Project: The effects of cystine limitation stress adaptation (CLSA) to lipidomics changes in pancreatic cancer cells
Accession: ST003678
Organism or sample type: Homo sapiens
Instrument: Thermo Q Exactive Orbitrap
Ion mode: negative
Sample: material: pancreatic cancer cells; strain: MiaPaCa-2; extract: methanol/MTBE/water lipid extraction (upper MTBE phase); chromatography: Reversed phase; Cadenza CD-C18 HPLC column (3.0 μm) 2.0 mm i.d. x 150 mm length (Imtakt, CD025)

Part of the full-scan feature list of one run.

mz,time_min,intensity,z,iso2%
159.9765,32.04,2.5e5,1,-
860.8544,32.04,2.4e5,1,-
453.9270,32.04,1.8e5,1,-
181.9774,32.04,1.1e5,-,-
283.1190,32.04,1.0e5,-,-
685.8716,32.04,6.9e4,-,-
362.1545,32.04,6.3e4,-,-
792.8655,32.08,4.4e5,-,-
562.9005,32.08,2.1e5,-,-
622.8947,32.08,1.5e5,-,-
996.8288,32.08,1.0e5,-,-
227.1295,32.08,8.6e4,-,-
250.9952,32.08,6.9e4,-,-
766.8650,32.12,2.4e5,-,-
646.8603,32.12,2.2e5,-,-
876.8294,32.12,1.8e5,1,-
690.8833,32.12,9.8e4,-,-
711.8766,32.12,8.2e4,-,-
741.3592,32.12,6.7e4,-,-
274.9963,32.12,6.7e4,-,-
604.8728,32.15,4.3e5,-,-
698.8770,32.15,3.1e5,-,-
537.9017,32.15,2.5e5,-,-
834.8514,32.15,2.0e5,-,-
673.8789,32.15,1.8e5,-,-
928.8404,32.15,1.8e5,-,-
664.8758,32.15,1.5e5,2,-
719.8641,32.15,1.1e5,-,-
774.8498,32.15,1.1e5,-,-
651.8754,32.15,8.2e4,-,-
1012.8061,32.15,8.0e4,-,-
707.3620,32.15,7.9e4,-,-
407.1565,32.15,7.8e4,-,-
200.9988,32.15,7.3e4,-,-
257.1763,32.15,6.4e4,-,-
536.8843,32.17,5.1e5,-,-
264.9345,32.17,4.6e5,-,-
714.8486,32.17,2.0e5,-,-
902.8398,32.17,1.6e5,-,-
944.8193,32.17,1.2e5,-,-
850.8271,32.17,9.7e4,-,-
643.8880,32.17,9.6e4,-,-
596.8883,32.17,9.1e4,-,-
918.8137,32.17,9.0e4,-,-
459.2241,32.17,8.9e4,-,-
303.9138,32.17,8.4e4,-,-
787.8524,32.17,6.5e4,-,-
187.1348,32.17,6.3e4,-,-
672.8609,32.21,3.6e5,-,-
630.8887,32.21,3.3e5,-,-
808.8390,32.21,2.3e5,-,-
800.8545,32.21,8.5e4,-,-
160.9769,32.21,7.0e4,-,-
688.8378,32.21,6.7e4,-,-
631.3877,32.21,6.5e4,-,-
753.8600,32.21,5.3e4,-,-
740.8495,32.23,3.2e5,-,-
782.8382,32.23,1.8e5,-,-
196.9477,32.23,9.0e4,-,-
552.8581,32.23,8.6e4,-,-
485.8875,32.23,8.5e4,-,-
732.8648,32.23,7.7e4,-,-
609.8946,32.23,7.7e4,-,-
473.2034,32.23,6.8e4,-,-
373.0113,32.27,1.1e5,-,-
685.8710,32.27,8.3e4,-,-
620.8489,32.27,6.4e4,-,-
726.8806,32.27,6.0e4,-,-
730.8223,32.27,5.8e4,-,-
494.9704,32.27,5.6e4,-,-
236.9305,32.27,5.5e4,-,-
426.9243,32.31,8.6e4,-,-
702.8819,32.31,5.3e4,-,-
416.8840,32.37,6.3e4,-,-
431.0167,32.37,4.9e4,-,-
195.0670,32.37,4.9e4,-,-
371.9015,32.40,1.2e5,-,-
507.8764,32.40,9.3e4,-,-
160.9770,32.40,9.2e4,-,-
224.9999,32.40,4.9e4,-,-
362.1544,32.49,5.2e4,-,-
189.0413,32.49,5.2e4,-,-
346.1595,32.49,4.7e4,-,-
216.0964,32.51,5.5e4,-,-
634.8929,32.55,6.6e4,-,-
289.0119,32.55,4.8e4,-,-
233.9310,32.65,9.8e4,-,-
439.8891,32.65,9.7e4,-,-
187.9426,32.68,5.3e4,-,-
